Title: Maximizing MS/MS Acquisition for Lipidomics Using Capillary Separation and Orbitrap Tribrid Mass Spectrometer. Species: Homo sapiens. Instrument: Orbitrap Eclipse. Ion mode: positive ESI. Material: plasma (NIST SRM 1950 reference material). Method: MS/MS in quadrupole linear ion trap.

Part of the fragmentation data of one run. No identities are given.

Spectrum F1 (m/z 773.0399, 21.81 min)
184.035[57] | 224.975[88] | 238.966[68] | 295.092[45] | 298.938[95] | 370.110[50] | 423.729[63] | 480.937[50] | 489.871[67] | 490.901[52] | 507.952[100] | 511.820[66] | 533.946[48] | 602.895[52]

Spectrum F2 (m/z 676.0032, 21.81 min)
81.104[71] | 95.101[71] | 137.093[20] | 180.137[39] | 198.066[100] | 382.810[23] | 383.766[88] | 398.864[22] | 425.983[38] | 467.898[55] | 482.874[20] | 509.959[60] | 524.798[46] | 552.020[75]

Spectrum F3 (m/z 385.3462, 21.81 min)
72.991[18] | 90.969[17] | 99.050[35] | 149.090[19] | 159.978[9] | 167.042[19] | 221.099[39] | 225.003[100] | 227.000[20] | 239.079[45] | 244.011[9] | 295.088[11] | 299.057[31] | 367.272[15]

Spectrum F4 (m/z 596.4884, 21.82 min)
80.897[3] | 88.943[3] | 94.977[3] | 101.039[3] | 123.159[13] | 149.032[4] | 161.070[3] | 283.179[12] | 340.339[100] | 355.238[3] | 455.344[6] | 525.546[3] | 540.537[3] | 543.260[5]

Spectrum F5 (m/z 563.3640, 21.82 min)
68.986[6] | 95.090[6] | 111.061[11] | 133.043[34] | 148.926[7] | 151.070[6] | 184.008[10] | 197.002[13] | 393.172[19] | 395.156[19] | 399.346[5] | 451.214[100] | 507.408[62] | 545.410[7]

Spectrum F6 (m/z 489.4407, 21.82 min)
83.047[8] | 95.098[12] | 105.086[15] | 119.151[10] | 123.046[21] | 320.887[8] | 321.209[12] | 328.367[11] | 364.368[100] | 377.227[93] | 411.085[27] | 419.343[8] | 433.343[96] | 471.397[18]

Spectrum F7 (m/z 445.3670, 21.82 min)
69.041[34] | 71.050[30] | 81.050[30] | 83.091[36] | 97.062[35] | 99.024[100] | 139.033[83] | 140.019[33] | 149.087[35] | 165.011[39] | 203.105[39] | 204.131[39] | 308.382[39] | 359.953[50]

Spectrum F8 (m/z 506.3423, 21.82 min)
123.036[10] | 242.860[2] | 270.963[3] | 314.327[30] | 315.332[100] | 315.885[3] | 395.116[3] | 451.153[7]

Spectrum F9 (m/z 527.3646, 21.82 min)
302.943[2] | 359.212[9] | 415.303[100] | 471.369[90] | 509.356[3]

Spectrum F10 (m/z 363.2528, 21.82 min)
56.947[32] | 69.046[2] | 95.026[4] | 123.092[7] | 148.945[47] | 195.022[3] | 202.104[2] | 230.952[3] | 251.030[100] | 284.972[3] | 307.143[54] | 307.729[2] | 321.395[2] | 345.203[4]

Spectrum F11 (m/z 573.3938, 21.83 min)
95.043[11] | 123.045[9] | 125.044[9] | 135.085[10] | 181.018[21] | 225.057[10] | 293.075[95] | 349.110[100] | 392.358[12] | 405.222[87] | 461.309[61] | 489.388[15] | 517.344[53] | 545.395[34]

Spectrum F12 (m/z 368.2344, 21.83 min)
56.994[7] | 57.973[2] | 58.960[3] | 101.070[12] | 197.110[7] | 198.104[8] | 255.050[3] | 256.176[3] | 284.178[3] | 297.182[12] | 311.314[6] | 312.126[25] | 340.242[2] | 353.204[100]

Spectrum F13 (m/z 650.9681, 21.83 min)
264.231[15] | 355.087[20] | 397.702[11] | 424.828[47] | 439.764[16] | 467.032[13] | 508.927[36] | 517.873[12] | 524.007[39] | 539.291[12] | 551.080[100] | 582.834[41] | 583.136[15] | 595.271[16]

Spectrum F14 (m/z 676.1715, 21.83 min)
81.044[76] | 95.076[94] | 137.098[38] | 180.087[61] | 184.038[37] | 198.132[100] | 216.125[27] | 383.800[34] | 425.935[54] | 467.847[66] | 482.897[28] | 509.890[74] | 524.889[34] | 551.963[68]

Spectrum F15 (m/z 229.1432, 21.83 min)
54.974[7] | 56.912[4] | 69.097[15] | 82.995[4] | 88.115[8] | 100.057[100] | 104.954[2] | 108.028[5] | 109.053[2] | 114.112[10] | 115.040[7] | 142.074[3] | 151.001[4]

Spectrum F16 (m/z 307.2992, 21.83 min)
54.950[14] | 56.969[34] | 69.000[26] | 80.985[22] | 83.045[23] | 94.950[27] | 97.119[24] | 111.025[37] | 121.015[51] | 135.065[16] | 148.997[17] | 213.075[15] | 250.971[100] | 289.200[16]

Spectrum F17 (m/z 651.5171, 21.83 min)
184.072[100] | 185.001[17] | 339.275[12] | 389.071[15] | 395.108[13] | 527.370[9] | 538.273[13] | 539.117[28] | 539.568[13] | 594.260[13] | 595.345[58] | 615.417[8] | 616.659[12] | 633.681[8]

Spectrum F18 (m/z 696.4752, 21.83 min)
133.074[42] | 193.164[76] | 194.175[49] | 363.197[73] | 364.196[62] | 419.285[34] | 511.226[36] | 549.310[37] | 567.293[55] | 605.396[65] | 623.404[51] | 661.488[100] | 679.464[45] | 696.484[79]

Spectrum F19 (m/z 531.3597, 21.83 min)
104.070[6] | 119.067[5] | 127.156[4] | 184.086[5] | 186.072[3] | 251.030[4] | 307.130[24] | 363.205[100] | 363.791[3] | 369.239[9] | 370.315[24] | 419.185[40] | 475.298[11] | 513.345[4]

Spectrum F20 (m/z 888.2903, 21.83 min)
81.077[30] | 85.021[7] | 95.112[23] | 155.043[18] | 156.132[13] | 267.299[9] | 268.207[11] | 292.154[6] | 310.176[69] | 310.851[10] | 311.358[100] | 442.221[18] | 443.292[7] | 699.602[6]

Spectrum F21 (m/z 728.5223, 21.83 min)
86.064[3] | 133.100[7] | 184.071[100] | 185.009[32] | 186.073[12]

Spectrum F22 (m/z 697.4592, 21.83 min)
119.154[36] | 153.098[44] | 164.996[51] | 221.097[46] | 239.161[30] | 421.109[30] | 453.150[100] | 509.323[55] | 565.371[45] | 585.357[42] | 606.410[30] | 641.362[72] | 662.479[78] | 680.483[45]

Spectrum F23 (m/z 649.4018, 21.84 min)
184.068[8] | 307.106[5] | 331.174[4] | 363.039[10] | 363.405[6] | 387.193[43] | 419.223[7] | 443.165[5] | 469.457[4] | 481.244[14] | 495.283[16] | 537.340[100] | 593.388[93] | 631.527[4]

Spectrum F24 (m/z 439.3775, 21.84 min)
71.011[18] | 81.010[11] | 85.035[13] | 95.114[19] | 123.153[23] | 202.019[15] | 217.170[20] | 327.133[13] | 327.840[11] | 328.170[20] | 339.140[12] | 340.318[100] | 370.851[11] | 384.206[50]

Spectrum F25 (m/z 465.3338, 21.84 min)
83.069[6] | 123.110[6] | 137.119[4] | 165.063[7] | 343.823[4] | 353.288[9] | 360.962[5] | 361.294[4] | 362.003[14] | 405.247[4] | 409.339[100] | 429.672[4] | 430.380[16] | 432.093[6]

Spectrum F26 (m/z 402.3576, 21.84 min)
54.945[4] | 73.028[5] | 99.131[100] | 101.062[7] | 149.045[12] | 166.063[3] | 166.953[7] | 221.168[19] | 225.006[39] | 227.035[6] | 239.072[24] | 295.103[23] | 299.032[12] | 313.087[11]

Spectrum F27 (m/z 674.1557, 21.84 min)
81.038[28] | 98.024[32] | 112.148[37] | 114.042[35] | 135.077[100] | 161.105[31] | 178.095[97] | 184.036[93] | 196.068[40] | 292.155[34] | 381.895[24] | 423.869[31] | 507.875[32] | 550.069[45]

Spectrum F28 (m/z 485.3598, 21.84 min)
102.069[6] | 165.048[3] | 184.013[6] | 202.099[10] | 315.237[2] | 316.923[3] | 339.241[2] | 373.199[33] | 425.412[3] | 429.277[100] | 430.033[5] | 450.477[3] | 467.350[7] | 467.671[3]

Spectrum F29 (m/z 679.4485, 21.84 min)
494.317[17] | 495.240[15] | 495.563[9] | 496.359[5] | 497.256[8] | 550.381[30] | 551.408[63] | 552.189[4] | 553.439[7] | 569.363[7] | 606.440[21] | 607.422[100] | 625.375[10] | 663.481[75]

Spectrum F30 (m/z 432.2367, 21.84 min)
57.009[16] | 71.070[14] | 119.158[85] | 135.046[31] | 151.125[13] | 165.065[26] | 166.059[25] | 167.007[100] | 168.004[43] | 179.160[11] | 193.145[12] | 207.104[16] | 208.142[13] | 414.425[11]

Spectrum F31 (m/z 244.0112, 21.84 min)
54.988[76] | 72.973[26] | 83.083[100] | 84.980[8] | 102.876[4] | 112.010[10] | 129.920[4] | 131.896[4] | 157.997[4] | 159.983[25] | 162.079[4] | 188.037[5] | 215.908[12] | 225.950[4]

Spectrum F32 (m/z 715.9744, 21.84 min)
356.782[31] | 384.703[83] | 399.741[39] | 426.777[88] | 441.736[27] | 468.881[56] | 483.804[28] | 510.882[100] | 514.770[24] | 542.876[32] | 563.961[20] | 579.009[60] | 591.946[23] | 605.900[27]

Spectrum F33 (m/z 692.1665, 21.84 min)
112.024[5] | 126.067[6] | 151.113[4] | 168.078[100] | 184.056[17] | 185.097[3] | 232.214[3] | 354.950[3] | 424.846[4] | 522.891[3] | 549.889[8] | 628.070[3] | 631.692[3] | 632.048[3]

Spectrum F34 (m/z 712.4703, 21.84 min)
137.091[3] | 151.000[17] | 165.075[18] | 183.982[19] | 193.192[38] | 221.134[12] | 306.903[4] | 307.244[6] | 363.168[100] | 419.248[48] | 419.710[5] | 475.271[26] | 565.266[3] | 583.343[8]

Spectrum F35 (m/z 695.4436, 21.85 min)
133.080[22] | 151.130[8] | 165.150[27] | 193.174[79] | 221.190[22] | 307.063[20] | 363.241[100] | 419.302[44] | 471.287[6] | 475.294[14] | 485.323[6] | 527.211[5] | 583.440[7] | 639.512[7]

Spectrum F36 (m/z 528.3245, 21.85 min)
85.004[7] | 97.115[5] | 102.079[52] | 104.079[33] | 184.047[44] | 283.329[7] | 359.193[7] | 360.239[7] | 387.192[6] | 415.363[34] | 416.251[73] | 471.246[9] | 472.331[100] | 510.278[9]

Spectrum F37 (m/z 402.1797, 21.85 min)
99.039[100] | 100.041[26] | 148.984[11] | 171.135[15] | 221.068[12] | 222.070[15] | 225.037[28] | 226.035[24] | 239.067[13] | 240.079[19] | 291.186[24] | 296.048[28] | 314.216[9] | 347.177[55]

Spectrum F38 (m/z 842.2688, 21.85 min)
86.109[20] | 87.082[27] | 184.180[100] | 238.150[17] | 262.058[17] | 366.005[15] | 456.925[21] | 520.841[25] | 572.193[25] | 628.132[24] | 640.004[35] | 652.231[19] | 698.144[39] | 783.650[20]

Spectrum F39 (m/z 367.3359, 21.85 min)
56.973[45] | 58.920[7] | 83.108[11] | 95.081[10] | 97.084[7] | 109.065[8] | 159.096[11] | 197.085[100] | 227.110[9] | 255.027[35] | 283.160[22] | 311.160[92] | 339.091[12] | 349.173[14]

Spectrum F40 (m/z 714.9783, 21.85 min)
355.717[22] | 399.875[20] | 424.862[18] | 425.744[100] | 440.870[48] | 466.931[17] | 467.778[59] | 509.886[87] | 513.520[17] | 513.943[33] | 562.942[18] | 577.878[65] | 590.934[17] | 604.947[50]

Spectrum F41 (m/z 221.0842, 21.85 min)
56.974[6] | 73.048[18] | 75.069[6] | 91.034[16] | 93.032[8] | 95.103[5] | 121.112[4] | 123.074[5] | 135.091[5] | 139.106[4] | 148.989[100] | 177.056[6] | 181.109[3] | 208.992[8]

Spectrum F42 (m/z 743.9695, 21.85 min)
201.030[14] | 286.106[22] | 382.833[23] | 410.672[32] | 452.841[23] | 467.439[24] | 467.850[12] | 494.843[30] | 509.809[48] | 523.840[12] | 536.981[100] | 558.630[15] | 618.976[95] | 742.004[76]

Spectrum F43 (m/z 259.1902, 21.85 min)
55.016[15] | 69.085[14] | 71.046[14] | 81.038[11] | 82.972[11] | 98.974[11] | 100.950[12] | 111.062[19] | 121.068[10] | 123.136[24] | 147.009[17] | 199.090[15] | 240.982[18] | 259.188[100]

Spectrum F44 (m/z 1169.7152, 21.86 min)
167.004[4] | 239.077[3] | 254.147[5] | 264.305[100] | 274.074[14] | 292.119[7] | 518.549[50] | 519.147[3] | 520.488[5] | 536.727[32] | 624.441[3] | 698.635[10] | 860.769[4] | 1111.500[3]

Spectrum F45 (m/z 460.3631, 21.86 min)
56.911[36] | 71.047[25] | 149.073[45] | 151.067[23] | 159.048[81] | 159.993[52] | 166.952[29] | 195.067[51] | 225.077[21] | 293.147[36] | 301.032[40] | 349.126[27] | 384.372[100] | 405.215[38]

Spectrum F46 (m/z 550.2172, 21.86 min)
222.153[14] | 223.076[14] | 224.957[15] | 239.094[17] | 240.029[14] | 241.122[17] | 356.652[25] | 372.090[10] | 384.736[100] | 426.877[56] | 441.223[21] | 468.867[30] | 497.246[56] | 510.842[14]

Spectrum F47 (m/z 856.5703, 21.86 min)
86.044[5] | 184.098[100] | 185.042[2] | 222.153[4] | 410.241[2] | 470.236[2] | 528.378[2] | 550.411[11]

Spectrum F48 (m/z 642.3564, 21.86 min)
71.100[3] | 102.101[11] | 220.881[3] | 269.209[2] | 288.697[3] | 289.117[5] | 309.032[22] | 329.096[100] | 347.073[42] | 369.321[3] | 470.317[2] | 485.355[5] | 530.373[3] | 586.533[3]

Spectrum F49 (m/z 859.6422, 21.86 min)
118.984[8] | 137.092[3] | 184.012[16] | 184.941[3] | 301.107[9] | 339.337[3] | 413.271[100] | 413.734[4] | 428.200[4] | 441.472[3] | 469.243[20] | 599.472[22] | 599.955[5] | 759.898[2]

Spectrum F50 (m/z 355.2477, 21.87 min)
56.933[13] | 67.039[4] | 71.008[4] | 73.025[62] | 84.995[5] | 91.016[58] | 97.057[5] | 123.099[5] | 187.047[9] | 249.156[11] | 266.948[4] | 268.936[10] | 284.960[100] | 299.257[7]

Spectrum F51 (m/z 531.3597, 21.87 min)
102.128[56] | 105.092[9] | 119.029[10] | 307.182[17] | 308.147[18] | 363.088[63] | 364.128[100] | 367.283[69] | 385.324[16] | 419.100[14] | 419.452[13] | 420.185[58] | 476.100[12] | 514.212[10]

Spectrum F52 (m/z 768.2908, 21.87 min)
81.048[5] | 85.068[7] | 109.088[7] | 184.146[100] | 226.254[5] | 264.107[6] | 267.237[93] | 310.353[17] | 314.081[7] | 321.105[5] | 419.200[5] | 456.083[4] | 644.407[8] | 644.828[7]

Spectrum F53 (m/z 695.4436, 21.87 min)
119.100[41] | 164.986[36] | 193.166[100] | 194.212[27] | 363.173[62] | 364.198[70] | 420.216[33] | 511.206[38] | 549.241[31] | 567.308[36] | 605.388[31] | 623.416[51] | 661.406[41] | 679.505[57]

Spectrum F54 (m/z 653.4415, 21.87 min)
91.063[2] | 119.052[100] | 123.015[3] | 133.085[4] | 184.015[51] | 186.171[3] | 222.041[5] | 282.324[2] | 354.076[3] | 469.294[3] | 485.106[3] | 513.234[3] | 579.267[3] | 597.355[3]

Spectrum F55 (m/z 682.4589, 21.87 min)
184.085[37] | 429.485[21] | 485.319[56] | 497.155[21] | 541.344[20] | 551.367[27] | 552.378[58] | 553.283[38] | 591.401[26] | 607.508[20] | 608.418[41] | 609.317[76] | 664.590[42] | 682.466[100]

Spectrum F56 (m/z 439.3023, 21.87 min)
56.938[66] | 67.009[15] | 68.945[17] | 71.059[44] | 80.986[31] | 85.080[43] | 97.071[23] | 109.021[51] | 123.122[14] | 183.109[43] | 327.041[74] | 379.114[30] | 379.455[29] | 383.225[100]

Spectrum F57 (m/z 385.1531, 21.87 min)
149.020[39] | 151.007[27] | 165.074[41] | 166.996[29] | 168.997[22] | 221.016[22] | 225.079[54] | 226.014[31] | 226.983[100] | 241.101[36] | 275.047[29] | 300.943[25] | 331.012[53] | 331.382[38]

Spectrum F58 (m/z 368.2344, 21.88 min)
56.983[16] | 71.073[9] | 91.046[8] | 99.106[11] | 109.119[6] | 127.102[8] | 149.054[95] | 166.986[83] | 225.026[9] | 281.023[20] | 283.058[6] | 299.014[100] | 327.127[49] | 354.221[11]

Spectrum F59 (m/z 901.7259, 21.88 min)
337.277[2] | 388.433[3] | 454.332[4] | 455.473[13] | 469.346[100] | 470.063[5] | 544.161[3] | 589.959[2] | 623.534[2] | 712.239[2] | 739.704[4] | 753.133[3] | 870.059[2] | 901.714[55]

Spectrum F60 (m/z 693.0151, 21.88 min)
167.981[14] | 382.998[13] | 424.670[22] | 466.729[39] | 467.085[17] | 481.819[18] | 482.803[15] | 508.895[54] | 509.938[19] | 523.763[26] | 524.196[12] | 550.996[100] | 583.063[24] | 632.836[30]
